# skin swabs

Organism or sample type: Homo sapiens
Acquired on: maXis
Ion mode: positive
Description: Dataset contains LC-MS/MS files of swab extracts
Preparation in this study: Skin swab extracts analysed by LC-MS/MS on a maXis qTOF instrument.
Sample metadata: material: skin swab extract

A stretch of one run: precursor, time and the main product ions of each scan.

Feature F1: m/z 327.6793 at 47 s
major (over 40%): [225.1113]
moderate (10 to 40%): [327.6769]
minor (up to 10%): [188.1279, 214.0786, 226.1091, 227.1119, 244.0854, 262.0954]

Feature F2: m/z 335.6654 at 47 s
major (over 40%): [206.1393]
moderate (10 to 40%): [188.1261, 212.0376, 260.0580]
minor (up to 10%): [205.0642, 207.1403, 230.0447, 242.0461, 283.0684, 317.1168]

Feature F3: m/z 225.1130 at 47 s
major (over 40%): [225.1105]
moderate (10 to 40%): [132.0273, 141.9546, 142.0147, 184.9861, 188.1287, 205.0492, 206.1398, 214.0746]
minor (up to 10%): [204.0954]

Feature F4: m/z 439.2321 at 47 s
major (over 40%): [206.1384]
moderate (10 to 40%): [207.1400, 242.0463, 260.0566, 335.1253]
minor (up to 10%): [188.1293, 212.0375, 261.0615, 278.0659, 390.1231]

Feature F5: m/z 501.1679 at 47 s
major (over 40%): [260.0576, 296.0337, 465.1888]
moderate (10 to 40%): [188.1273, 212.0358, 228.1183, 298.0340, 335.1260, 463.2011, 466.1925]

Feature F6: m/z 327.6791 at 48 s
major (over 40%): [225.1107]
moderate (10 to 40%): [188.1292, 327.6767]
minor (up to 10%): [142.0163, 206.1410, 214.0790, 226.1139, 244.0838, 246.1301, 262.0967]

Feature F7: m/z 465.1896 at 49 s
major (over 40%): [260.0600, 465.1894]
moderate (10 to 40%): [204.0536, 212.0376, 230.0434, 242.0495, 277.0606, 316.1083, 334.1192, 335.1284]

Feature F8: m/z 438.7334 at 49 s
major (over 40%): [206.1389]
moderate (10 to 40%): [207.1415, 260.0584, 335.1257]
minor (up to 10%): [188.1274, 202.0536, 212.0371, 233.1002, 242.0475, 390.1214]

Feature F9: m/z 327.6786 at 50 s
major (over 40%): [225.1114]
moderate (10 to 40%): [327.6745]
minor (up to 10%): [174.0845, 188.1268, 189.1272, 206.1393, 226.1183, 244.0858, 246.1258]

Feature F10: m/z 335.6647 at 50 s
major (over 40%): [206.1383]
moderate (10 to 40%): [205.0636, 230.0467, 242.0438, 260.0559]
minor (up to 10%): [188.1255, 207.1411, 212.0388, 240.0244, 317.1172]

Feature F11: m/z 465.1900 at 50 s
major (over 40%): [335.1244, 465.1872]
moderate (10 to 40%): [188.1309, 212.0374, 230.0462, 242.0477, 259.0479, 260.0567, 278.0675, 334.1246]

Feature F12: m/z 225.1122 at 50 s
major (over 40%): [225.1114]
moderate (10 to 40%): [142.0177, 160.0085, 169.0167, 170.1189, 183.0444, 188.1271, 206.1399, 207.0307]
minor (up to 10%): [141.0212]

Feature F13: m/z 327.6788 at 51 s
major (over 40%): [225.1118]
moderate (10 to 40%): [188.1271, 327.6775]
minor (up to 10%): [142.0195, 160.0259, 206.1353, 216.1092, 226.1143, 244.0833, 262.0975]

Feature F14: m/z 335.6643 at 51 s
major (over 40%): [206.1389]
moderate (10 to 40%): [188.1283, 207.1414, 230.0487, 260.0583, 261.0618]
minor (up to 10%): [205.0624, 212.0381, 242.0454, 301.0849]

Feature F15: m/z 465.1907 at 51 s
major (over 40%): [465.1847]
moderate (10 to 40%): [184.0062, 230.0425, 242.0473, 260.0583, 262.0599, 278.0645, 334.1188, 335.1224]
minor (up to 10%): [213.0355]

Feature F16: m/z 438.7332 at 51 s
major (over 40%): [206.1388]
moderate (10 to 40%): [260.0583, 335.1255]
minor (up to 10%): [102.0556, 188.1278, 207.1409, 212.0378, 242.0468, 278.0689, 390.1206]

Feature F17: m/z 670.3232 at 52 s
major (over 40%): [465.1871]
moderate (10 to 40%): [212.0371, 230.0490, 242.0478, 260.0591, 335.1287, 390.1209, 466.1901]
minor (up to 10%): [205.0638, 301.0880]

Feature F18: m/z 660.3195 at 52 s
major (over 40%): [455.1857]
moderate (10 to 40%): [250.0557, 322.1084, 453.1902, 456.1930, 457.2027]
minor (up to 10%): [220.0448, 304.0981, 421.1515, 453.0874]

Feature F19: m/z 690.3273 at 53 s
major (over 40%): [485.1921]
moderate (10 to 40%): [244.0843, 280.0568, 374.1463, 449.2180]
minor (up to 10%): [245.0895, 450.2145, 486.1984, 487.1789, 488.1944]

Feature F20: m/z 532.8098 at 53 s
major (over 40%): [225.1125, 327.6772]
moderate (10 to 40%): [244.0836, 328.1776]
minor (up to 10%): [188.1266, 189.1299, 214.0761, 226.1234, 328.6809, 359.1354]

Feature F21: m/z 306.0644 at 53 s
major (over 40%): [206.1391, 230.0473, 242.0492, 259.0475, 260.0523, 261.0627, 277.0580, 278.0635, 301.0790, 306.0674]

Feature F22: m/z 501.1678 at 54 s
major (over 40%): [296.0335, 465.1867]
moderate (10 to 40%): [188.1264, 212.0345, 228.1236, 242.0477, 260.0551, 261.0580, 298.0327, 466.1920]

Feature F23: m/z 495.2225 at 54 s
major (over 40%): [290.0975, 449.2191]
moderate (10 to 40%): [244.0929, 262.1012, 285.1099, 290.1299, 374.1441, 375.1399, 450.2198]
minor (up to 10%): [247.1120]

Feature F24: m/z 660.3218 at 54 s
major (over 40%): [455.1829]
moderate (10 to 40%): [250.0538, 322.1127, 325.1279, 454.1869, 456.1904, 457.1880]
minor (up to 10%): [268.0644, 307.1136, 380.1191]

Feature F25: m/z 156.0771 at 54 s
major (over 40%): [156.0758]
minor (up to 10%): [156.2008]

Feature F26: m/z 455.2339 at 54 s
major (over 40%): [206.1378, 435.2260]
moderate (10 to 40%): [188.1270, 228.1194, 305.1613, 325.1175, 436.2405, 453.1895]
minor (up to 10%): [222.0634, 271.1311]

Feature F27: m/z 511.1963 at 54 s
major (over 40%): [465.1858]
moderate (10 to 40%): [230.0445, 260.0561]
minor (up to 10%): [148.0107, 205.0597, 212.0338, 258.0625, 308.0276, 466.1892, 467.1954]

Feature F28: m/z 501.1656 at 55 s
major (over 40%): [260.0572, 296.0344, 465.1878]
moderate (10 to 40%): [188.1273, 242.0443, 298.0311, 335.1207, 466.1854]
minor (up to 10%): [294.0367, 337.0553]

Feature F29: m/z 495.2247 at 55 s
major (over 40%): [244.0843, 290.0871, 449.2193]
moderate (10 to 40%): [142.0170, 289.1655, 374.1390, 381.0331, 390.1337, 450.2204, 495.2226]

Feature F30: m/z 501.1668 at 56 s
major (over 40%): [260.0596, 296.0352, 465.1922]
moderate (10 to 40%): [188.1264, 212.0411, 242.0463, 298.0314, 335.1276, 463.1972, 466.1918]
